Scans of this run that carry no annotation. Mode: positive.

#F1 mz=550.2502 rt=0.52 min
peak 120.0802 / 68
peak 121.0840 / 9
peak 131.0479 / 4
peak 149.0598 / 5
peak 166.0858 / 100
peak 167.0892 / 14

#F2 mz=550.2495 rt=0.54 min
peak 120.0804 / 80
peak 121.0832 / 6
peak 131.0493 / 4
peak 149.0583 / 8
peak 166.0860 / 100
peak 167.0887 / 13

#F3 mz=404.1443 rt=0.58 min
peak 85.0282 / 54
peak 97.0324 / 29
peak 99.0440 / 20
peak 120.0832 / 16
peak 127.0383 / 29
peak 145.0493 / 100
peak 163.0630 / 22
peak 219.0171 / 24
peak 221.0682 / 26
peak 237.0318 / 19
peak 279.0365 / 18
peak 279.0793 / 29

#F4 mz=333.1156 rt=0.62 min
peak 105.0316 / 11
peak 130.0839 / 9
peak 147.0393 / 5
peak 149.0584 / 35
peak 150.0627 / 10
peak 155.0339 / 6
peak 331.1364 / 10
peak 333.1149 / 100

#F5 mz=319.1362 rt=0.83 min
peak 157.0793 / 5
peak 177.0554 / 13
peak 237.0301 / 6
peak 319.1373 / 100

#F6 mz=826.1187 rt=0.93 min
peak 188.0699 / 26
peak 189.0739 / 3
peak 205.0967 / 13
peak 622.0288 / 100
peak 623.0324 / 14
peak 624.0338 / 3

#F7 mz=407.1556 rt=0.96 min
peak 83.0503 / 5
peak 132.0811 / 3
peak 144.0782 / 6
peak 146.0596 / 20
peak 159.0889 / 3
peak 160.0752 / 4
peak 188.0704 / 100
peak 189.0724 / 7
peak 205.0962 / 17

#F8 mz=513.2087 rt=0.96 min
peak 132.0841 / 3
peak 144.0819 / 3
peak 146.0596 / 9
peak 159.0915 / 3
peak 188.0703 / 100
peak 189.0740 / 16
peak 205.0966 / 28
peak 206.0983 / 4

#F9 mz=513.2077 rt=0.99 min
peak 144.0806 / 4
peak 146.0578 / 12
peak 159.0905 / 5
peak 188.0701 / 100
peak 189.0739 / 12
peak 205.0970 / 24
peak 206.1026 / 5
peak 349.0884 / 3
peak 511.1416 / 5

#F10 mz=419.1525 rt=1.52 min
peak 147.0427 / 13
peak 257.0320 / 3
peak 419.1512 / 100

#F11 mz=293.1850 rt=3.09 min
peak 86.0971 / 4
peak 100.1096 / 3
peak 117.0333 / 8
peak 117.1362 / 3
peak 118.0366 / 2
peak 134.0360 / 3
peak 145.0271 / 74
peak 146.0307 / 6
peak 147.0383 / 2
peak 149.0598 / 14
peak 161.0768 / 4
peak 177.0539 / 100
peak 178.0570 / 9
peak 188.0709 / 4
peak 189.0757 / 5
peak 203.0674 / 3
peak 204.0610 / 3
peak 218.0798 / 4
peak 219.0829 / 12
peak 241.1082 / 2
peak 243.0819 / 4
peak 273.1340 / 8
peak 291.1389 / 4

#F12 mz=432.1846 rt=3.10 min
peak 97.0286 / 4
peak 124.0752 / 7
peak 128.0704 / 100
peak 129.0739 / 15
peak 142.0873 / 9
peak 147.0418 / 5
peak 168.0668 / 9
peak 186.0769 / 5
peak 187.0560 / 7
peak 188.0909 / 21
peak 189.0931 / 6
peak 286.1265 / 5
peak 287.1235 / 4
peak 296.1076 / 7
peak 314.1228 / 7
peak 332.1314 / 26
peak 333.1446 / 4
peak 345.1540 / 4
peak 350.1488 / 4
peak 387.1580 / 7
peak 389.1539 / 5
peak 429.2047 / 14
peak 430.2151 / 6

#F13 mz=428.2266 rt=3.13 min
peak 82.0642 / 4
peak 110.0249 / 3
peak 121.0616 / 5
peak 124.0761 / 9
peak 128.0699 / 67
peak 129.0706 / 5
peak 142.0857 / 39
peak 143.0861 / 3
peak 147.0456 / 8
peak 149.0600 / 13
peak 152.0687 / 13
peak 163.0766 / 3
peak 167.0711 / 12
peak 169.0962 / 8
peak 170.0809 / 3
peak 177.0542 / 3
peak 188.0910 / 100
peak 189.0954 / 12
peak 205.1177 / 3
peak 242.0914 / 3
peak 366.2296 / 4
peak 387.1636 / 4
peak 389.1418 / 3
peak 412.1777 / 3
peak 425.1703 / 4
peak 428.2242 / 4

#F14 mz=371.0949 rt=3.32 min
peak 83.0486 / 6
peak 98.9762 / 11
peak 109.0292 / 5
peak 116.9853 / 10
peak 119.0490 / 12
peak 127.0388 / 7
peak 128.0406 / 4
peak 134.9979 / 5
peak 147.0430 / 16
peak 148.0457 / 4
peak 157.0360 / 4
peak 158.9971 / 8
peak 167.0312 / 10
peak 170.9959 / 10
peak 173.0126 / 6
peak 175.0385 / 35
peak 176.0431 / 6
peak 177.0087 / 8
peak 182.9972 / 5
peak 185.0414 / 10
peak 189.0059 / 5
peak 193.0378 / 7
peak 201.0063 / 11
peak 207.0652 / 33
peak 208.0666 / 6
peak 219.0172 / 16
peak 227.0507 / 24
peak 237.0283 / 15
peak 243.0176 / 5
peak 271.0428 / 100
peak 279.0363 / 4
peak 285.0963 / 10
peak 289.0545 / 16
peak 319.0706 / 4
peak 327.1010 / 16
peak 371.0961 / 66

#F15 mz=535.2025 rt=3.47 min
peak 115.0381 / 2
peak 119.0510 / 3
peak 133.1002 / 2
peak 137.0605 / 5
peak 145.0249 / 3
peak 147.0434 / 8
peak 150.0537 / 5
peak 166.0719 / 38
peak 167.0728 / 9
peak 175.0397 / 31
peak 176.0414 / 5
peak 190.0665 / 5
peak 191.1460 / 2
peak 207.0647 / 100
peak 208.0735 / 20
peak 274.0931 / 2
peak 286.0739 / 3
peak 292.1086 / 2
peak 310.1140 / 4
peak 328.1272 / 22
peak 329.1247 / 4
peak 351.1067 / 4
peak 369.1222 / 3
peak 532.2288 / 3
peak 533.2203 / 7

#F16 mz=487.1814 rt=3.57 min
peak 85.0300 / 4
peak 111.0466 / 4
peak 127.0386 / 7
peak 137.0996 / 3
peak 143.0858 / 3
peak 145.0489 / 4
peak 145.0990 / 3
peak 147.0428 / 9
peak 150.0771 / 16
peak 163.0398 / 13
peak 164.0444 / 4
peak 175.0387 / 8
peak 177.0493 / 3
peak 181.0863 / 3
peak 201.1640 / 7
peak 203.0304 / 3
peak 205.0477 / 21
peak 207.0666 / 19
peak 219.0986 / 14
peak 220.1059 / 3
peak 223.0604 / 8
peak 229.0527 / 3
peak 229.0877 / 6
peak 247.0960 / 100
peak 248.1001 / 13
peak 261.1068 / 4
peak 271.0975 / 11
peak 289.1084 / 26
peak 290.1080 / 5
peak 329.1447 / 3
peak 429.1516 / 3
peak 429.1750 / 4
peak 485.2004 / 4

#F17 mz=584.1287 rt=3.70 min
peak 207.0673 / 19
peak 283.0625 / 14
peak 313.0706 / 77
peak 314.0740 / 12
peak 329.0642 / 12
peak 335.0532 / 18
peak 337.0706 / 13
peak 345.0284 / 11
peak 365.0629 / 14
peak 367.0776 / 9
peak 369.0287 / 28
peak 387.0380 / 61
peak 388.0407 / 14
peak 397.0963 / 9
peak 399.0420 / 27
peak 405.0454 / 53
peak 406.0549 / 11
peak 411.0379 / 13
peak 415.1033 / 22
peak 416.1088 / 9
peak 417.0494 / 34
peak 419.0757 / 11
peak 429.0533 / 12
peak 433.1133 / 52
peak 434.1122 / 15
peak 435.0584 / 13
peak 435.1175 / 12
peak 437.0825 / 54
peak 438.0892 / 9
peak 455.0942 / 100
peak 456.1030 / 14
peak 458.0860 / 13
peak 467.0969 / 14
peak 471.0629 / 15
peak 489.0691 / 34
peak 565.1501 / 24

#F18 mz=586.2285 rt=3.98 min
peak 137.0588 / 7
peak 147.0422 / 4
peak 161.0585 / 2
peak 175.0389 / 13
peak 175.0738 / 3
peak 187.0756 / 2
peak 207.0643 / 46
peak 208.0656 / 4
peak 218.1174 / 22
peak 219.1208 / 3
peak 251.1062 / 2
peak 291.0973 / 3
peak 311.1296 / 4
peak 312.1804 / 2
peak 336.1409 / 2
peak 369.1197 / 2
peak 380.1699 / 100
peak 381.1727 / 25
peak 382.1723 / 4
peak 558.0147 / 2
peak 586.2233 / 19

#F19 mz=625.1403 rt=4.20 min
peak 127.0386 / 3
peak 317.0652 / 13
peak 377.0868 / 30
peak 378.0905 / 5
peak 393.9712 / 2
peak 455.9883 / 2
peak 475.9925 / 2
peak 477.9882 / 4
peak 540.0065 / 12
peak 558.0169 / 4
peak 622.0289 / 100
peak 623.0317 / 20

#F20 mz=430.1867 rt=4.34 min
peak 107.0851 / 2
peak 109.1017 / 3
peak 118.0870 / 5
peak 121.1021 / 4
peak 144.1013 / 100
peak 145.1042 / 13
peak 149.0958 / 2
peak 272.0905 / 2
peak 283.0612 / 9
peak 313.0729 / 12
peak 323.0907 / 4
peak 337.0765 / 2
peak 349.0616 / 3
peak 397.0970 / 4
peak 415.1062 / 2
peak 430.1864 / 16

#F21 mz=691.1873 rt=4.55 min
peak 147.0435 / 6
peak 175.0387 / 26
peak 176.0427 / 3
peak 207.0648 / 100
peak 208.0683 / 13

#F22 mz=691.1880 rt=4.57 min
peak 147.0436 / 6
peak 175.0387 / 29
peak 176.0432 / 3
peak 207.0648 / 100
peak 208.0680 / 12

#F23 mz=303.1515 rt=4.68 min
peak 163.0411 / 2
peak 186.0810 / 2
peak 191.0796 / 2
peak 197.0764 / 3
peak 198.0687 / 2
peak 204.0892 / 2
peak 205.0921 / 2
peak 206.0799 / 2
peak 207.0737 / 2
peak 212.0983 / 3
peak 215.1233 / 2
peak 218.0979 / 3
peak 233.1087 / 2
peak 240.1262 / 4
peak 250.1024 / 9
peak 256.1018 / 12
peak 265.1080 / 24
peak 266.1124 / 2
peak 279.1415 / 4
peak 280.1466 / 3
peak 285.1407 / 2
peak 288.1469 / 18
peak 289.1546 / 4
peak 294.1467 / 37
peak 295.1537 / 2
peak 303.1519 / 100

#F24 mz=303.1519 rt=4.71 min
peak 177.0773 / 2
peak 182.0733 / 2
peak 191.0758 / 3
peak 194.1199 / 2
peak 198.0680 / 2
peak 203.0907 / 2
peak 204.0988 / 2
peak 206.0789 / 2
peak 207.0698 / 2
peak 211.0874 / 2
peak 212.0991 / 3
peak 213.1020 / 2
peak 218.1019 / 2
peak 219.0926 / 2
peak 220.0950 / 2
peak 221.1017 / 2
peak 225.1073 / 2
peak 226.0970 / 2
peak 227.1033 / 2
peak 235.1031 / 2
peak 240.1191 / 2
peak 250.1021 / 6
peak 256.1019 / 15
peak 265.1079 / 27
peak 274.1493 / 3
peak 279.1408 / 2
peak 280.1483 / 2
peak 285.1428 / 3
peak 288.1461 / 15
peak 289.1528 / 4
peak 294.1471 / 40
peak 295.1499 / 2
peak 303.1521 / 100

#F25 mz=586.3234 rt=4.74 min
peak 242.1137 / 4
peak 294.1450 / 6
peak 303.1520 / 100
peak 304.1517 / 7
peak 305.1452 / 3
peak 312.1568 / 2
peak 327.2064 / 4
peak 355.2003 / 7
peak 448.2549 / 2
peak 454.2655 / 6
peak 475.2643 / 2
peak 539.3515 / 2
peak 543.3223 / 2
peak 559.3210 / 8
peak 561.3377 / 15
peak 562.3412 / 3
peak 567.3494 / 5
peak 571.3209 / 19
peak 572.3250 / 6
peak 575.2847 / 5
peak 577.3162 / 8
peak 577.8185 / 5
peak 578.3186 / 3
peak 586.3237 / 68

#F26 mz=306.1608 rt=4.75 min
peak 144.0360 / 16
peak 145.0276 / 16
peak 163.0395 / 24
peak 173.0679 / 17
peak 186.0818 / 20
peak 192.0673 / 17
peak 195.1509 / 18
peak 198.0652 / 27
peak 199.0785 / 36
peak 203.0332 / 23
peak 206.0983 / 26
peak 211.1025 / 19
peak 214.0970 / 20
peak 222.0917 / 20
peak 226.0896 / 27
peak 240.1254 / 18
peak 242.1182 / 16
peak 248.1173 / 16
peak 252.1028 / 18
peak 253.1174 / 16
peak 254.1186 / 20
peak 255.1432 / 24
peak 256.0851 / 21
peak 257.1029 / 20
peak 265.1102 / 34
peak 266.1114 / 33
peak 267.0965 / 16
peak 281.1452 / 29
peak 289.1476 / 16
peak 290.1535 / 25
peak 294.1434 / 28
peak 295.1480 / 42
peak 303.1529 / 46
peak 304.1516 / 100

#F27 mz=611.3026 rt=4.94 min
peak 95.0863 / 3
peak 133.1008 / 3
peak 137.1368 / 4
peak 149.0934 / 2
peak 175.0371 / 3
peak 207.0655 / 10
peak 242.0814 / 12
peak 243.0842 / 5
peak 245.0621 / 9
peak 263.1190 / 2
peak 271.0387 / 2
peak 275.1986 / 2
peak 277.1731 / 3
peak 287.0363 / 6
peak 289.0535 / 100
peak 290.0567 / 7
peak 301.0709 / 5
peak 303.0505 / 3
peak 303.0846 / 9
peak 304.0891 / 4
peak 343.2252 / 9
peak 345.2378 / 39
peak 346.2456 / 9
peak 347.2535 / 10
peak 361.2283 / 2
peak 363.2503 / 4
peak 364.2554 / 2
peak 523.2559 / 2
peak 525.3068 / 5
peak 565.2994 / 5
peak 567.3215 / 7
peak 568.3122 / 4
peak 591.2770 / 3
peak 593.2935 / 4
peak 609.2867 / 13
peak 611.3029 / 66

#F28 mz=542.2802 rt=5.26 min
peak 109.0283 / 3
peak 127.0380 / 7
peak 145.0497 / 4
peak 159.0285 / 4
peak 171.1376 / 88
peak 172.1407 / 12
peak 231.0504 / 2
peak 277.1995 / 3
peak 299.1827 / 13
peak 327.1771 / 7
peak 351.0957 / 4
peak 443.2245 / 5
peak 461.2354 / 26
peak 477.2009 / 3
peak 503.2457 / 100

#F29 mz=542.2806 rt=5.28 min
peak 45.9054 / 3
peak 105.0174 / 4
peak 109.0291 / 6
peak 127.0374 / 9
peak 127.1040 / 3
peak 145.0476 / 5
peak 159.0262 / 3
peak 171.1369 / 86
peak 172.1405 / 16
peak 207.0648 / 2
peak 231.0511 / 5
peak 277.2010 / 5
peak 299.1817 / 13
peak 327.1767 / 9
peak 421.1289 / 2
peak 443.2309 / 5
peak 461.2346 / 28
peak 503.2480 / 100
peak 504.2418 / 2

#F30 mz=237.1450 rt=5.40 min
peak 109.0648 / 8
peak 121.0695 / 4
peak 121.0892 / 5
peak 136.1110 / 21
peak 148.0750 / 21
peak 149.0830 / 5
peak 150.1325 / 4
peak 162.0933 / 4
peak 178.1222 / 100
peak 179.1265 / 21

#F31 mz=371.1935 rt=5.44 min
peak 147.0436 / 6
peak 270.4717 / 5
peak 276.4786 / 5
peak 288.4803 / 4
peak 297.4873 / 12
peak 318.4945 / 6
peak 371.1936 / 100

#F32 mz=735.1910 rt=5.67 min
peak 203.0335 / 15
peak 249.0236 / 7
peak 255.0222 / 4
peak 273.0435 / 6
peak 282.0446 / 13
peak 287.0919 / 72
peak 288.0454 / 4
peak 288.0940 / 12
peak 291.0511 / 21
peak 315.0727 / 15
peak 324.0759 / 36
peak 333.0809 / 28
peak 343.0530 / 6
peak 361.0604 / 26
peak 362.0626 / 5
peak 374.0511 / 7
peak 379.0683 / 11
peak 383.0599 / 6
peak 416.0826 / 23
peak 417.0880 / 5
peak 425.0874 / 28
peak 426.0972 / 4
peak 449.1089 / 7
peak 452.1171 / 6
peak 458.1124 / 100
peak 459.1172 / 18
peak 467.1177 / 72
peak 468.1196 / 14
peak 523.2578 / 4
peak 545.0781 / 6
peak 563.0872 / 16
peak 564.0887 / 5
peak 577.1017 / 4
peak 592.1538 / 9
peak 592.6507 / 8
peak 629.1346 / 6

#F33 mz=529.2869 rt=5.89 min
peak 72.0812 / 4
peak 95.0870 / 3
peak 109.0303 / 5
peak 119.0434 / 4
peak 127.0726 / 4
peak 137.1323 / 11
peak 138.1359 / 4
peak 147.0441 / 100
peak 148.0448 / 14
peak 177.1271 / 4
peak 205.1232 / 29
peak 218.1175 / 65
peak 219.1198 / 10
peak 223.1319 / 13
peak 230.1002 / 5
peak 247.1294 / 5
peak 312.1833 / 31
peak 313.1903 / 6
peak 366.2329 / 4
peak 383.2528 / 19
peak 384.2599 / 11
peak 501.2981 / 12
peak 529.2919 / 61

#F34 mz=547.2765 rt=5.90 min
peak 81.0700 / 2
peak 95.0835 / 2
peak 109.0271 / 2
peak 121.1008 / 2
peak 127.0388 / 4
peak 137.1320 / 100
peak 138.1352 / 15
peak 145.0475 / 7
peak 147.0437 / 6
peak 149.1325 / 4
peak 161.1299 / 2
peak 173.0786 / 3
peak 177.1248 / 6
peak 179.1379 / 5
peak 205.1236 / 16
peak 223.1336 / 25
peak 231.0532 / 2
peak 241.1435 / 10
peak 242.1494 / 2
peak 367.1736 / 4
peak 383.2550 / 5
peak 419.2404 / 3

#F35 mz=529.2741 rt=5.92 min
peak 119.0482 / 9
peak 137.1308 / 11
peak 147.0441 / 94
peak 148.0473 / 9
peak 149.0475 / 4
peak 205.1181 / 7
peak 218.1176 / 100
peak 219.1192 / 20
peak 223.1318 / 8
peak 247.1324 / 6
peak 312.1787 / 21
peak 366.2238 / 4
peak 383.2536 / 30
peak 384.2562 / 9
peak 501.2954 / 8
peak 502.2982 / 7

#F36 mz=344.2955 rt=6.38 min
peak 193.0501 / 16
peak 193.1499 / 3
peak 206.1563 / 3
peak 260.2028 / 12
peak 262.2201 / 5
peak 344.2943 / 100

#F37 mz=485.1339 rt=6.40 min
peak 107.0462 / 7
peak 108.0537 / 3
peak 120.9666 / 2
peak 137.1320 / 4
peak 148.9967 / 100
peak 149.9993 / 2
peak 167.0080 / 6
peak 176.1174 / 6
peak 215.0443 / 28
peak 216.0517 / 38
peak 217.0546 / 4
peak 225.0153 / 2
peak 234.0684 / 3
peak 283.1074 / 26
peak 284.1136 / 48
peak 285.1212 / 4
peak 359.1273 / 4
peak 377.1335 / 9
peak 378.1366 / 2
peak 485.1345 / 45

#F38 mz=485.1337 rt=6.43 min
peak 107.0493 / 4
peak 137.1313 / 23
peak 148.9975 / 100
peak 167.0028 / 8
peak 176.1187 / 5
peak 177.1168 / 4
peak 205.1182 / 8
peak 215.0430 / 22
peak 216.0520 / 34
peak 234.0602 / 6
peak 241.1377 / 4
peak 283.1048 / 19
peak 284.1140 / 52
peak 285.1177 / 9
peak 377.1348 / 8
peak 396.2888 / 5
peak 482.3210 / 11
peak 483.3300 / 8
peak 485.1321 / 37

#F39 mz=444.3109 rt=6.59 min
peak 174.1254 / 15
peak 200.1454 / 4
peak 202.1593 / 17
peak 222.1813 / 4
peak 230.1878 / 12
peak 242.1886 / 5
peak 244.2075 / 24
peak 256.2067 / 16
peak 270.2199 / 12
peak 312.2683 / 51
peak 313.2708 / 21
peak 340.2615 / 9
peak 358.2749 / 58
peak 359.2787 / 15
peak 386.3443 / 8
peak 403.3703 / 5
peak 442.2763 / 5
peak 444.3113 / 100

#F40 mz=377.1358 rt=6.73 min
peak 81.0676 / 5
peak 93.0314 / 7
peak 107.0876 / 5
peak 135.1139 / 6
peak 136.1175 / 4
peak 148.0466 / 4
peak 157.0150 / 10
peak 161.0933 / 7
peak 166.0193 / 5
peak 176.1167 / 46
peak 203.0341 / 27
peak 204.0359 / 23
peak 205.0375 / 23
peak 224.0075 / 97
peak 225.0152 / 100
peak 226.0202 / 10
peak 231.0143 / 5
peak 240.0160 / 18
peak 240.9819 / 5
peak 241.0173 / 5
peak 242.0195 / 26
peak 243.0256 / 9
peak 249.0192 / 29
peak 258.9900 / 8
peak 259.9937 / 5
peak 265.0081 / 6
peak 267.0172 / 13
peak 268.0235 / 5
peak 277.0020 / 34
peak 278.0062 / 12
peak 279.0095 / 4
peak 288.9994 / 6
peak 295.0131 / 37
peak 296.0143 / 14
peak 313.0263 / 8
peak 377.1360 / 96

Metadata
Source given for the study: food metagenome
MS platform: maXis
Material: lime leaf
Extract: ethanol
Method: dilution 1x
Title: GFOP - Food - Plate16 fruit/veg
MassIVE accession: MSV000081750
